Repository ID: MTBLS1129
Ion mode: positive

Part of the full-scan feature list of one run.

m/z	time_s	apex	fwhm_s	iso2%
145.955	450	3.0e3	14	-
337.102	450	5.9e3	12	-
437.193	450	5.4e3	27	-
182.961	450	4.5e3	102	-
604.436	450	3.0e3	12	-
438.299	450	2.9e3	20	-
735.572	450	2.0e3	4	-
349.185	450	2.5e3	7	-
339.293	450	2.4e3	4	-
473.364	450	2.1e3	10	-
717.586	450	2.1e3	9	-
256.263	450	1.1e4	4	-
310.309	450	9.2e3	5	-
151.033	450	7.7e3	1	-
241.884	450	7.6e3	2	-
130.966	450	6.8e3	2	-
280.095	450	5.6e3	17	-
77.037	450	5.4e3	2	-
340.300	450	3.2e3	2	-
382.322	450	2.7e3	3	-
424.396	450	2.2e3	2	-
605.548	451	9.4e3	55	-
199.187	451	7.4e3	151	-
705.589	451	5.7e3	10	-
559.380	451	2.4e3	5	-
768.547	451	2.4e3	9	-
667.523	451	2.2e3	6	-
451.101	451	2.1e3	3	-
628.535	451	4.9e3	57	-
359.239	451	4.6e3	52	-
604.537	451	3.1e3	12	-
373.233	451	2.7e3	3	-
648.465	451	2.1e3	3	-
204.122	451	2.0e3	22	-
133.063	451	5.1e3	129	-
753.565	451	3.5e3	3	-
909.542	451	3.2e3	13	-
365.131	451	2.2e3	3	-
378.295	452	7.9e3	5	-
752.543	452	6.2e3	20	-
